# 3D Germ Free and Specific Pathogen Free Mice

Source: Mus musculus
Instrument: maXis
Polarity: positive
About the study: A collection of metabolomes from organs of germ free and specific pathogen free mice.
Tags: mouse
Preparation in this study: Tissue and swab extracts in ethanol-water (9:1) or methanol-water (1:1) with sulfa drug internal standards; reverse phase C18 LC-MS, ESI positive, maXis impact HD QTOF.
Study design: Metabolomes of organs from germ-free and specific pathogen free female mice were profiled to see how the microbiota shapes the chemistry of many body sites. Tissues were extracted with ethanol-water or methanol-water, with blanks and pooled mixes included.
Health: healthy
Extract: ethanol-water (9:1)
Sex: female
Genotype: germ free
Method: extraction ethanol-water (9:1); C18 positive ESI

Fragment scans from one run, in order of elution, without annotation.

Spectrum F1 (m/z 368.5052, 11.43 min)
56.054,209 82.964,290 127.002,347 133.018,255 149.011,301 184.928,189 187.939,163 191.056,240 196.037,209 289.853,245 301.251,178 320.158,245 323.038,204 324.401,999

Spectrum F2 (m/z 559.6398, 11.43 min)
181.053,113 192.093,88 232.988,93 292.261,98 294.996,88 297.014,87 332.414,96 333.052,93 337.296,104 361.306,88 385.303,95 479.562,93 557.555,126 559.638,999

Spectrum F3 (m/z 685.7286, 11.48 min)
165.941,149 176.027,175 214.255,163 321.090,140 325.950,135 342.918,217 365.403,142 371.318,149 417.424,144 423.458,140 451.180,165 485.572,186 652.745,144 685.730,999

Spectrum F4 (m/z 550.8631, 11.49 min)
91.014,123 115.123,139 161.211,141 191.115,126 219.022,135 246.236,141 284.137,144 321.307,128 357.394,123 358.315,132 373.305,128 434.519,141 435.382,141 550.862,999

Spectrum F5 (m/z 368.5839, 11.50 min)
118.122,681 184.972,999 190.983,534 192.156,726 217.029,659 254.101,534 264.807,465 292.305,454 301.290,556 302.316,488 309.266,454 309.304,590 365.947,443 366.830,613

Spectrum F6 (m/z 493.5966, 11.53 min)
114.926,118 159.027,145 168.109,168 184.981,134 203.066,123 251.294,136 269.250,393 310.974,150 318.931,141 357.288,136 381.424,516 382.428,163 485.041,139 493.597,999

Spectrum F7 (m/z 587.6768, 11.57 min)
109.133,197 135.085,150 138.936,153 173.074,148 185.084,199 196.910,148 216.970,148 261.824,145 261.963,145 289.878,163 323.067,155 369.139,160 381.242,148 587.673,999

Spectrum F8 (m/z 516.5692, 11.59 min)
81.089,866 106.981,892 121.128,892 157.146,773 199.048,892 201.155,839 207.171,839 264.914,825 315.261,945 374.313,786 474.436,999 514.191,866 514.886,906 516.562,986

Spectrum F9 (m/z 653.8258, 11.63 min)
190.204,407 192.222,340 225.174,179 236.225,100 262.217,113 264.237,999 265.234,99 267.174,104 282.254,162 432.445,124 544.599,194 546.616,154 651.815,142 651.987,120

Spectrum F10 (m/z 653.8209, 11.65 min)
135.892,102 190.200,199 192.221,423 192.245,115 196.957,104 211.145,99 220.225,107 246.212,101 264.233,999 265.236,182 282.250,112 495.485,102 544.589,115 546.604,102

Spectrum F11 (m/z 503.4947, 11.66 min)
96.961,232 134.003,139 163.180,160 202.088,136 213.096,131 220.155,136 264.750,131 313.142,139 339.119,191 373.383,139 457.466,222 501.517,136 501.579,146 503.495,999

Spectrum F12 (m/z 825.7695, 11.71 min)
175.177,190 317.288,274 345.291,269 371.229,173 375.324,197 389.289,192 477.415,213 515.569,168 526.843,157 572.906,147 605.946,140 658.644,161 759.969,154 825.768,999

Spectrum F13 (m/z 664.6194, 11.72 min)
177.159,180 203.168,170 218.010,175 225.122,337 227.140,350 242.899,170 279.255,170 439.011,188 510.530,175 552.479,173 602.579,199 661.602,999 662.609,761 664.616,816

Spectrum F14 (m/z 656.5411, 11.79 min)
62.008,128 87.052,139 151.001,151 236.947,128 265.146,222 268.021,133 269.118,137 273.813,147 307.340,171 317.034,139 418.421,130 496.304,137 546.419,196 656.545,999

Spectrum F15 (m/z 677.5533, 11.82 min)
255.042,130 292.912,148 336.338,134 385.269,187 459.268,148 557.566,139 563.549,150 607.541,148 617.311,130 631.551,157 673.715,134 673.810,132 675.595,231 677.554,999

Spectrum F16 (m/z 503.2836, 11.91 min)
127.038,88 143.020,165 155.017,101 163.000,105 234.874,95 312.056,118 345.213,105 371.168,101 437.251,108 459.295,94 461.376,118 482.846,101 501.334,99 503.287,999

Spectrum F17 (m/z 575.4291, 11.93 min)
103.054,157 105.007,150 150.065,136 271.179,132 324.980,169 463.300,190 464.324,171 486.396,132 517.437,153 518.419,173 529.343,143 573.364,215 573.517,155 575.430,999

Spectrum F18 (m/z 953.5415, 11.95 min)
415.175,376 563.229,999 564.236,343 619.293,491 620.308,287 621.312,106 675.358,554 676.355,158 711.306,110 729.286,368 731.295,171 731.416,426 732.425,184 785.345,166

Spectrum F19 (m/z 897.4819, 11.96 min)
87.045,350 200.124,162 203.130,247 229.146,526 436.305,176 533.320,195 563.230,999 564.231,454 610.479,166 619.291,576 675.360,483 675.398,257 676.365,340 729.301,247

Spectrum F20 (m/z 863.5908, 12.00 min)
115.076,142 183.225,132 214.156,123 229.143,132 314.273,120 339.110,116 371.338,152 557.376,118 752.529,118 858.662,123 860.684,125 861.256,161 861.582,412 863.586,999

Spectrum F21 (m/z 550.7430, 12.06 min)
80.967,126 135.027,120 176.109,112 187.138,139 205.039,139 221.199,126 257.018,118 413.300,126 431.275,116 443.959,114 508.559,120 547.464,116 548.583,143 550.746,999

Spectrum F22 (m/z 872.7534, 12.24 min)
186.156,136 200.156,144 203.162,273 226.989,140 258.204,132 314.177,136 373.393,142 437.298,187 509.324,140 565.513,201 757.103,136 870.744,203 871.006,140 872.746,999

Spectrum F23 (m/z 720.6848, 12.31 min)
87.063,192 177.157,153 208.934,209 218.966,153 234.202,151 256.957,172 278.189,165 278.981,151 309.961,211 389.242,155 459.317,172 608.530,468 718.427,176 720.680,999

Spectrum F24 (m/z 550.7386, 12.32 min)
80.980,147 158.988,140 162.078,154 194.056,129 206.943,145 206.988,160 208.977,167 252.003,147 305.196,160 415.317,136 415.361,140 481.369,222 547.418,151 550.737,999

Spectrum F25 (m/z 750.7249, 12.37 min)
91.014,148 159.033,160 176.193,160 258.282,186 261.092,181 325.167,153 333.106,165 407.454,170 693.088,155 709.685,999 709.776,229 710.686,641 711.681,841 748.826,280

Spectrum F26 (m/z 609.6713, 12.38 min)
54.992,125 91.023,94 98.964,117 108.018,144 193.158,94 206.991,100 209.173,104 216.157,94 229.024,94 259.256,97 371.324,100 435.332,114 566.117,99 609.673,999

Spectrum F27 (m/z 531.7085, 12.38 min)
80.982,170 91.017,140 108.013,145 127.032,143 200.081,140 228.185,134 269.197,134 290.361,152 336.947,198 414.772,136 471.499,168 529.604,157 529.677,129 531.705,999

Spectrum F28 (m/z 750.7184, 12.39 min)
96.963,117 107.014,119 184.145,117 200.207,128 213.198,119 293.340,126 389.375,126 689.753,119 709.678,999 710.687,380 711.678,448 711.728,268 712.676,311 747.793,223

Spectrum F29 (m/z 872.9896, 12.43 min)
87.084,77 200.214,102 204.214,77 236.276,83 353.950,77 362.315,109 435.413,78 437.436,102 587.715,83 597.662,85 760.820,116 814.082,81 870.980,368 872.994,999

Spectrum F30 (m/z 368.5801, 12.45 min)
95.124,999 96.965,941 109.149,854 133.141,796 148.147,927 176.142,941 180.795,898 207.042,941 215.180,811 221.203,927 224.012,869 226.211,883 300.291,927 301.297,840

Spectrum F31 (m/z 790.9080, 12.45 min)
125.130,157 188.798,157 205.175,138 207.154,141 274.999,191 307.319,141 413.037,145 447.118,145 679.764,157 747.357,148 755.868,145 786.935,161 788.944,258 790.918,999

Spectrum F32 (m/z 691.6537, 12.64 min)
191.169,29 216.967,60 226.993,28 273.123,29 371.256,30 451.421,32 465.343,42 525.463,30 577.480,59 579.503,101 580.514,28 689.640,245 689.743,37 691.655,999

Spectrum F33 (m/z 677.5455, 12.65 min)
163.031,106 177.145,111 217.018,107 233.085,112 271.113,135 309.049,109 317.661,123 338.036,111 423.360,126 433.134,112 445.455,112 491.391,106 631.538,184 677.549,999

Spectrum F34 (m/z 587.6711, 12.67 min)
80.969,173 101.081,146 119.001,144 138.937,144 198.957,140 213.028,144 216.973,200 239.208,140 300.261,146 371.240,146 421.318,142 516.738,164 553.548,138 587.673,999

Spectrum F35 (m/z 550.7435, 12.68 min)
134.051,96 190.991,110 200.990,123 209.937,120 234.231,100 268.179,147 269.003,100 270.057,104 299.373,102 311.993,96 341.258,98 433.111,168 465.139,125 550.742,999

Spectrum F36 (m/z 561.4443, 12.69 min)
90.997,140 134.051,105 135.033,129 191.143,125 200.901,109 208.928,115 216.971,129 260.924,107 493.296,125 503.392,133 519.084,109 559.501,487 559.634,940 561.440,999

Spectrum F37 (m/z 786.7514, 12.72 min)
145.114,75 151.134,75 184.109,89 216.971,102 241.122,93 297.155,103 443.158,76 457.085,76 595.520,83 611.510,83 675.607,125 729.676,86 784.738,228 786.753,999

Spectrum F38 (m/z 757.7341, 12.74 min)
117.118,175 121.095,112 147.010,148 184.117,265 216.969,175 218.963,124 408.461,116 437.337,118 481.924,113 645.579,116 646.596,127 691.657,115 755.710,154 757.739,999

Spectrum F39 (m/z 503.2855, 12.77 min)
90.980,149 95.902,144 146.101,132 198.092,170 324.891,139 374.270,132 381.329,135 437.403,204 456.409,132 457.281,267 458.275,257 458.335,132 499.212,159 503.286,999

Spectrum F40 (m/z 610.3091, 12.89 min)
80.967,312 167.093,225 211.076,158 221.128,229 239.144,726 267.060,183 285.069,383 299.123,424 355.141,999 356.142,209 356.230,195 357.148,346 373.157,172 489.162,174

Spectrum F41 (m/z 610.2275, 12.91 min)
149.058,185 221.098,290 239.112,437 240.114,319 285.028,314 299.083,372 300.081,279 355.094,999 356.093,309 357.095,346 401.013,248 419.028,233 420.021,307 420.050,185

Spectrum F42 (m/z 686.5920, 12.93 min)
80.967,238 87.064,252 97.125,199 118.123,208 175.171,230 184.927,252 216.968,327 218.967,302 227.004,260 241.125,268 344.857,205 577.483,249 683.687,210 686.589,999

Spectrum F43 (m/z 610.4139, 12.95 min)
149.102,301 221.166,432 222.170,237 239.185,591 267.098,302 281.156,278 285.116,609 299.173,601 346.097,204 355.203,999 356.203,606 357.203,200 358.203,239 419.152,283

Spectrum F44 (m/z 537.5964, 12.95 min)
91.013,87 129.004,71 175.082,88 198.943,89 217.002,94 219.002,87 244.029,72 269.172,69 344.326,69 369.290,72 401.428,72 408.980,71 535.515,123 537.595,999

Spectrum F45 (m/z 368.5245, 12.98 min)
80.968,561 96.953,943 109.136,999 133.126,651 176.105,696 184.219,696 184.941,550 219.102,606 335.872,662 345.275,606 347.929,662 351.435,763 365.106,674 366.779,808

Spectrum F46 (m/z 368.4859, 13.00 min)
82.959,215 119.095,180 140.093,222 142.964,218 180.106,151 184.929,228 280.078,151 295.018,218 300.272,151 324.376,999 325.384,514 350.381,173 357.713,167 366.257,218

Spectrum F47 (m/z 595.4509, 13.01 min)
80.963,164 135.027,145 205.017,110 254.954,89 263.093,101 312.375,86 345.258,98 371.231,109 373.087,88 443.212,89 537.483,999 538.485,198 540.493,88 592.486,100

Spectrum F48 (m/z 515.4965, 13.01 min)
89.021,503 111.136,474 115.043,460 158.991,654 176.098,453 214.154,467 256.306,999 257.306,453 273.171,446 283.304,438 330.054,446 379.853,467 444.887,467 513.602,460

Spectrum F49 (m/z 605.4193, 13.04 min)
87.052,113 146.992,120 213.153,96 216.939,100 289.116,103 355.082,96 411.060,96 530.461,108 537.423,999 538.430,776 538.508,112 539.428,174 547.267,105 603.447,544

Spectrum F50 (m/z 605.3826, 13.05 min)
90.059,65 122.047,73 218.996,54 492.155,59 502.822,61 537.393,999 537.489,58 538.400,318 539.408,152 539.503,58 572.826,67 601.371,62 603.409,371 603.530,55

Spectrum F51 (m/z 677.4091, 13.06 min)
380.749,143 426.975,156 467.391,103 537.396,999 538.393,968 539.397,400 540.473,244 549.447,106 611.367,114 620.271,103 632.410,103 647.435,103 675.535,156 677.409,495

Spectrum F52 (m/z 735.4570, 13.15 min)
80.952,102 152.045,108 167.110,126 183.861,126 184.074,999 218.922,332 311.825,112 330.284,106 466.254,122 537.398,624 538.401,209 539.404,216 612.919,131 735.463,543

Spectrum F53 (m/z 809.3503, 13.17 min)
90.982,181 106.013,148 146.984,216 156.093,183 158.964,373 184.075,570 184.891,151 226.953,913 231.175,162 252.873,192 293.204,176 400.204,155 537.396,999 807.573,179

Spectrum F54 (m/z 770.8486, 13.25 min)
90.977,149 138.978,147 158.963,284 184.080,213 226.949,999 227.951,300 257.148,158 294.945,160 298.046,186 362.926,190 430.912,165 459.856,151 537.391,277 628.545,167

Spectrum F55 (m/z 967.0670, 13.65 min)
246.882,84 272.942,81 324.912,76 357.947,86 380.856,80 570.204,76 571.035,81 612.795,99 808.199,87 896.201,86 922.008,999 923.009,288 927.244,77 941.950,96
